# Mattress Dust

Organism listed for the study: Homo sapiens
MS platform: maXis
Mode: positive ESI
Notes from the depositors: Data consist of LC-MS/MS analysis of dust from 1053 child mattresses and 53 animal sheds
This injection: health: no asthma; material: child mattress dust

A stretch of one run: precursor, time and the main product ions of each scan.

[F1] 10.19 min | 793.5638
| mass | Relative intensity |
| ---: | ---: |
| 793.564 | 999 |

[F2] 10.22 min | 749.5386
| mass | Relative intensity |
| ---: | ---: |
| 749.537 | 999 |
| 184.073 | 15 |
| 133.088 | 10 |

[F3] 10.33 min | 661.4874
| mass | Relative intensity |
| ---: | ---: |
| 661.487 | 999 |

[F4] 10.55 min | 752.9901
| mass | Relative intensity |
| ---: | ---: |
| 752.989 | 999 |
| 184.072 | 54 |
| 166.091 | 53 |
| 353.302 | 52 |

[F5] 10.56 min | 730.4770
| mass | Relative intensity |
| ---: | ---: |
| 730.475 | 999 |
| 177.111 | 109 |
| 728.492 | 95 |
| 727.986 | 55 |
| 166.089 | 53 |

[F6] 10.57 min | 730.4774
| mass | Relative intensity |
| ---: | ---: |
| 730.474 | 999 |
| 728.491 | 82 |
| 177.115 | 61 |
| 144.076 | 61 |
| 166.093 | 40 |
| 133.087 | 39 |
| 333.188 | 35 |
| 188.105 | 33 |
| 421.243 | 28 |

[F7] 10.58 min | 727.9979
| mass | Relative intensity |
| ---: | ---: |
| 133.087 | 999 |
| 144.079 | 910 |
| 177.113 | 781 |
| 333.186 | 689 |
| 188.104 | 608 |
| 210.114 | 544 |
| 421.239 | 467 |
| 463.243 | 427 |

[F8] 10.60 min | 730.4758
| mass | Relative intensity |
| ---: | ---: |
| 730.477 | 999 |
| 166.091 | 101 |
| 133.088 | 98 |
| 728.495 | 95 |
| 144.075 | 70 |
| 177.111 | 69 |
| 210.114 | 66 |

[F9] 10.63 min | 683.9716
| mass | Relative intensity |
| ---: | ---: |
| 133.088 | 999 |
| 177.112 | 667 |
| 166.089 | 570 |
| 144.079 | 508 |
| 377.214 | 369 |
| 210.116 | 363 |
| 232.128 | 358 |

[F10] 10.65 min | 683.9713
| mass | Relative intensity |
| ---: | ---: |
| 133.086 | 999 |
| 177.112 | 727 |
| 144.077 | 686 |
| 166.089 | 645 |
| 221.135 | 280 |
| 377.213 | 253 |
| 210.114 | 227 |

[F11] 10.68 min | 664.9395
| mass | Relative intensity |
| ---: | ---: |
| 664.938 | 999 |
| 144.078 | 130 |
| 311.293 | 118 |
| 177.113 | 88 |
| 133.086 | 74 |
| 166.088 | 45 |
| 378.226 | 41 |

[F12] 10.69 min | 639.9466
| mass | Relative intensity |
| ---: | ---: |
| 177.114 | 999 |
| 377.215 | 653 |
| 283.268 | 621 |
| 144.077 | 599 |
| 188.103 | 557 |
| 232.129 | 532 |
| 133.087 | 528 |
| 312.302 | 435 |
| 166.091 | 423 |
| 421.238 | 394 |
| 311.300 | 362 |

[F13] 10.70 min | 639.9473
| mass | Relative intensity |
| ---: | ---: |
| 177.115 | 999 |
| 133.087 | 735 |
| 144.077 | 679 |
| 166.090 | 411 |
| 421.245 | 383 |
| 377.218 | 277 |
| 333.194 | 235 |
| 283.266 | 214 |
| 311.292 | 206 |
| 178.118 | 180 |
| 419.227 | 176 |
| 199.096 | 172 |
| 221.137 | 172 |
| 265.165 | 171 |

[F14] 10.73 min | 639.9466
| mass | Relative intensity |
| ---: | ---: |
| 133.086 | 999 |
| 177.113 | 910 |
| 144.077 | 794 |
| 311.296 | 582 |
| 283.264 | 569 |
| 377.214 | 529 |
| 166.092 | 522 |
| 499.273 | 522 |
| 421.241 | 506 |
| 333.185 | 483 |

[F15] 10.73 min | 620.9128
| mass | Relative intensity |
| ---: | ---: |
| 620.912 | 999 |
| 133.087 | 107 |
| 144.076 | 48 |
| 177.111 | 45 |
| 377.221 | 37 |

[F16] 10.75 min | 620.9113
| mass | Relative intensity |
| ---: | ---: |
| 620.910 | 999 |
| 177.112 | 63 |
| 133.086 | 60 |
| 144.077 | 59 |
| 333.184 | 37 |
| 377.215 | 37 |

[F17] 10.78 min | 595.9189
| mass | Relative intensity |
| ---: | ---: |
| 177.112 | 999 |
| 133.088 | 932 |
| 144.077 | 713 |
| 421.238 | 471 |
| 333.188 | 399 |
| 166.091 | 305 |
| 221.137 | 288 |
| 377.214 | 288 |

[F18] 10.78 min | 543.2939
| mass | Relative intensity |
| ---: | ---: |
| 543.293 | 999 |
| 423.344 | 44 |
| 142.939 | 42 |
| 463.339 | 22 |

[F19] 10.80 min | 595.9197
| mass | Relative intensity |
| ---: | ---: |
| 166.088 | 999 |
| 133.087 | 938 |
| 177.112 | 641 |
| 377.209 | 410 |
| 144.077 | 404 |
| 188.105 | 343 |

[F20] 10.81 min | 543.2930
| mass | Relative intensity |
| ---: | ---: |
| 543.295 | 999 |
| 142.939 | 87 |
| 423.343 | 70 |
| 463.335 | 47 |

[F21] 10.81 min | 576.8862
| mass | Relative intensity |
| ---: | ---: |
| 576.885 | 999 |
| 441.347 | 125 |
| 177.112 | 93 |
| 442.363 | 46 |
| 144.077 | 45 |
| 133.086 | 42 |

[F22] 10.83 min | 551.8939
| mass | Relative intensity |
| ---: | ---: |
| 133.086 | 999 |
| 333.184 | 652 |
| 177.114 | 472 |
| 421.240 | 439 |
| 166.090 | 404 |
| 377.215 | 393 |
| 347.166 | 374 |
| 144.080 | 347 |
| 525.282 | 314 |
| 221.136 | 292 |

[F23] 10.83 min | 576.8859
| mass | Relative intensity |
| ---: | ---: |
| 576.883 | 999 |
| 144.077 | 119 |
| 177.110 | 118 |
| 441.356 | 60 |

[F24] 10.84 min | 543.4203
| mass | Relative intensity |
| ---: | ---: |
| 543.422 | 999 |
| 543.292 | 255 |

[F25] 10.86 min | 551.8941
| mass | Relative intensity |
| ---: | ---: |
| 133.086 | 999 |
| 177.115 | 657 |
| 333.190 | 409 |
| 421.234 | 394 |
| 166.090 | 372 |
| 377.216 | 345 |
| 144.077 | 343 |
| 188.107 | 343 |
| 525.282 | 316 |
| 471.334 | 221 |
| 463.248 | 215 |

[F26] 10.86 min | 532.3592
| mass | Relative intensity |
| ---: | ---: |
| 532.358 | 999 |
| 421.249 | 90 |
| 525.292 | 79 |
| 133.088 | 67 |
| 177.113 | 60 |
| 166.088 | 51 |

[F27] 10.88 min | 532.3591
| mass | Relative intensity |
| ---: | ---: |
| 532.358 | 999 |
| 133.088 | 94 |
| 144.079 | 73 |
| 525.291 | 64 |
| 177.112 | 63 |
| 333.188 | 50 |

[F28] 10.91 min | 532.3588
| mass | Relative intensity |
| ---: | ---: |
| 532.358 | 999 |
| 133.087 | 147 |
| 525.287 | 64 |
| 144.077 | 50 |
| 177.113 | 50 |
| 166.090 | 48 |

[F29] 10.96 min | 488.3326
| mass | Relative intensity |
| ---: | ---: |
| 488.331 | 999 |
| 488.832 | 427 |

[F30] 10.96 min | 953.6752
| mass | Relative intensity |
| ---: | ---: |
| 953.674 | 999 |

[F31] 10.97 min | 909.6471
| mass | Relative intensity |
| ---: | ---: |
| 909.648 | 999 |

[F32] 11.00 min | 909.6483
| mass | Relative intensity |
| ---: | ---: |
| 909.648 | 999 |

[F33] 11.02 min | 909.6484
| mass | Relative intensity |
| ---: | ---: |
| 909.651 | 999 |
| 133.088 | 43 |

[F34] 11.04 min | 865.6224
| mass | Relative intensity |
| ---: | ---: |
| 865.622 | 999 |
| 177.112 | 18 |

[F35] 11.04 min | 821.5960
| mass | Relative intensity |
| ---: | ---: |
| 821.596 | 999 |
| 133.086 | 18 |

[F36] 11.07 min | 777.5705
| mass | Relative intensity |
| ---: | ---: |
| 777.570 | 999 |
| 184.074 | 12 |
| 775.556 | 8 |

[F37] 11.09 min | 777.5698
| mass | Relative intensity |
| ---: | ---: |
| 777.569 | 999 |
| 133.088 | 6 |
| 775.569 | 6 |
| 184.072 | 6 |

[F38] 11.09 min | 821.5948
| mass | Relative intensity |
| ---: | ---: |
| 821.595 | 999 |
| 817.648 | 19 |

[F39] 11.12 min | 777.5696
| mass | Relative intensity |
| ---: | ---: |
| 777.568 | 999 |

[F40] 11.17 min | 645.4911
| mass | Relative intensity |
| ---: | ---: |
| 645.492 | 999 |

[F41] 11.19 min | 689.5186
| mass | Relative intensity |
| ---: | ---: |
| 689.518 | 999 |
| 687.502 | 29 |

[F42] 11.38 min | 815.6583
| mass | Relative intensity |
| ---: | ---: |
| 815.660 | 999 |
| 815.559 | 265 |
| 816.060 | 193 |

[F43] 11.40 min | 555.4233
| mass | Relative intensity |
| ---: | ---: |
| 555.423 | 999 |
| 250.255 | 36 |
| 280.259 | 32 |
| 238.251 | 28 |
| 553.403 | 22 |
| 281.267 | 21 |

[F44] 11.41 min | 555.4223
| mass | Relative intensity |
| ---: | ---: |
| 555.422 | 999 |
| 280.264 | 79 |
| 250.253 | 38 |
| 262.253 | 37 |
| 281.267 | 31 |
| 298.273 | 28 |
| 268.263 | 28 |
| 299.278 | 22 |
| 263.240 | 18 |

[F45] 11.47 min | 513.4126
| mass | Relative intensity |
| ---: | ---: |
| 511.396 | 999 |
| 513.411 | 683 |

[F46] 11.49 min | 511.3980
| mass | Relative intensity |
| ---: | ---: |
| 511.397 | 999 |
| 511.225 | 14 |

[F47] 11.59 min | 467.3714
| mass | Relative intensity |
| ---: | ---: |
| 467.372 | 999 |
| 466.533 | 389 |
| 467.540 | 165 |

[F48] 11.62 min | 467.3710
| mass | Relative intensity |
| ---: | ---: |
| 467.371 | 999 |
| 242.281 | 27 |
| 270.323 | 22 |

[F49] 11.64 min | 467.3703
| mass | Relative intensity |
| ---: | ---: |
| 467.371 | 999 |
| 270.326 | 53 |
| 242.287 | 50 |

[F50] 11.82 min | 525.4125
| mass | Relative intensity |
| ---: | ---: |
| 525.414 | 999 |
| 524.862 | 36 |

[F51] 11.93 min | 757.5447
| mass | Relative intensity |
| ---: | ---: |
| 757.545 | 999 |
| 227.200 | 62 |
| 228.203 | 42 |
| 229.208 | 20 |

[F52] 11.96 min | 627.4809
| mass | Relative intensity |
| ---: | ---: |
| 627.481 | 999 |

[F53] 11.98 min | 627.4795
| mass | Relative intensity |
| ---: | ---: |
| 627.481 | 999 |

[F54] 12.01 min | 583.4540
| mass | Relative intensity |
| ---: | ---: |
| 583.455 | 999 |
| 580.498 | 33 |

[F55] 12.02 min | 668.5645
| mass | Relative intensity |
| ---: | ---: |
| 227.202 | 999 |
| 311.296 | 572 |
| 666.578 | 301 |
| 228.204 | 250 |
| 133.087 | 228 |
| 665.568 | 226 |
| 312.296 | 195 |

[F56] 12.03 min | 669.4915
| mass | Relative intensity |
| ---: | ---: |
| 669.491 | 999 |
| 227.201 | 22 |
| 228.205 | 13 |
| 311.298 | 10 |
| 312.292 | 7 |

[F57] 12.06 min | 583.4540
| mass | Relative intensity |
| ---: | ---: |
| 583.455 | 999 |

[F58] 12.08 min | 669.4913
| mass | Relative intensity |
| ---: | ---: |
| 669.490 | 999 |
| 311.295 | 44 |
| 469.316 | 20 |
| 227.204 | 19 |

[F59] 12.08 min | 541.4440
| mass | Relative intensity |
| ---: | ---: |
| 541.442 | 999 |
| 539.430 | 368 |

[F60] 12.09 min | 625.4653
| mass | Relative intensity |
| ---: | ---: |
| 625.466 | 999 |
| 625.390 | 13 |

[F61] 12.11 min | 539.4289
| mass | Relative intensity |
| ---: | ---: |
| 539.429 | 999 |

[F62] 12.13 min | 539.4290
| mass | Relative intensity |
| ---: | ---: |
| 539.429 | 999 |

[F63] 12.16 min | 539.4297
| mass | Relative intensity |
| ---: | ---: |
| 539.429 | 999 |

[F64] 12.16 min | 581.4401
| mass | Relative intensity |
| ---: | ---: |
| 581.439 | 999 |

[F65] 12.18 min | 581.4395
| mass | Relative intensity |
| ---: | ---: |
| 581.439 | 999 |
| 280.263 | 18 |

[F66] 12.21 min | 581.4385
| mass | Relative intensity |
| ---: | ---: |
| 581.439 | 999 |
| 280.264 | 51 |
| 308.303 | 41 |
| 579.454 | 36 |
| 355.247 | 32 |

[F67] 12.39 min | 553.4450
| mass | Relative intensity |
| ---: | ---: |
| 553.444 | 999 |
| 142.939 | 296 |
| 551.629 | 161 |
| 550.629 | 116 |
| 264.269 | 67 |
| 144.934 | 52 |

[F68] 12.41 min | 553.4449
| mass | Relative intensity |
| ---: | ---: |
| 553.444 | 999 |
| 142.939 | 201 |
| 551.631 | 55 |
| 550.630 | 54 |

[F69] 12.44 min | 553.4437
| mass | Relative intensity |
| ---: | ---: |
| 553.445 | 999 |
| 142.940 | 166 |
| 551.630 | 85 |
| 550.623 | 62 |

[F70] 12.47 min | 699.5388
| mass | Relative intensity |
| ---: | ---: |
| 699.539 | 999 |
| 227.202 | 50 |

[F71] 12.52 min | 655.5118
| mass | Relative intensity |
| ---: | ---: |
| 655.512 | 999 |

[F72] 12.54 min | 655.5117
| mass | Relative intensity |
| ---: | ---: |
| 655.511 | 999 |
| 309.280 | 22 |

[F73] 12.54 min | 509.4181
| mass | Relative intensity |
| ---: | ---: |
| 509.415 | 999 |
| 142.939 | 207 |

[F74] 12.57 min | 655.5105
| mass | Relative intensity |
| ---: | ---: |
| 655.511 | 999 |
| 309.279 | 83 |
| 228.213 | 50 |
| 653.523 | 44 |

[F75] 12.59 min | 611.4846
| mass | Relative intensity |
| ---: | ---: |
| 611.486 | 999 |
| 283.262 | 23 |
| 609.480 | 18 |

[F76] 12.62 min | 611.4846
| mass | Relative intensity |
| ---: | ---: |
| 611.485 | 999 |
| 282.280 | 14 |

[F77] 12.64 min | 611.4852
| mass | Relative intensity |
| ---: | ---: |
| 611.486 | 999 |
| 310.309 | 32 |
| 283.262 | 22 |

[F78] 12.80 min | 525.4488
| mass | Relative intensity |
| ---: | ---: |
| 525.449 | 999 |
| 523.433 | 743 |

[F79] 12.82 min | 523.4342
| mass | Relative intensity |
| ---: | ---: |
| 523.435 | 999 |
| 250.253 | 28 |

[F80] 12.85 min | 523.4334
| mass | Relative intensity |
| ---: | ---: |
| 523.433 | 999 |
| 250.253 | 59 |

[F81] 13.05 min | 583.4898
| mass | Relative intensity |
| ---: | ---: |
| 583.489 | 999 |
| 581.476 | 455 |

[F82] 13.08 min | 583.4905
| mass | Relative intensity |
| ---: | ---: |
| 583.490 | 999 |
| 581.476 | 132 |

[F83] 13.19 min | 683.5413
| mass | Relative intensity |
| ---: | ---: |
| 683.541 | 999 |

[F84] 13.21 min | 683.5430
| mass | Relative intensity |
| ---: | ---: |
| 683.543 | 999 |
| 680.565 | 31 |

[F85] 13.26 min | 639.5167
| mass | Relative intensity |
| ---: | ---: |
| 639.517 | 999 |
| 256.235 | 12 |

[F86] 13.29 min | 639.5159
| mass | Relative intensity |
| ---: | ---: |
| 639.516 | 999 |

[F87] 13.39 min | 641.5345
| mass | Relative intensity |
| ---: | ---: |
| 641.533 | 999 |
| 639.522 | 54 |

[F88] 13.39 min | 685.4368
| mass | Relative intensity |
| ---: | ---: |
| 685.438 | 999 |
| 307.265 | 75 |

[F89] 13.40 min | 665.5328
| mass | Relative intensity |
| ---: | ---: |
| 665.534 | 999 |
| 551.328 | 116 |
| 495.266 | 114 |
| 552.330 | 54 |
| 439.212 | 48 |
| 496.272 | 46 |
| 607.391 | 39 |
| 608.394 | 30 |

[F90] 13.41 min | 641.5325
| mass | Relative intensity |
| ---: | ---: |
| 641.534 | 999 |
| 283.256 | 8 |

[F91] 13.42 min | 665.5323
| mass | Relative intensity |
| ---: | ---: |
| 665.533 | 999 |
| 439.204 | 69 |
| 495.264 | 63 |
| 551.331 | 51 |
| 311.296 | 45 |
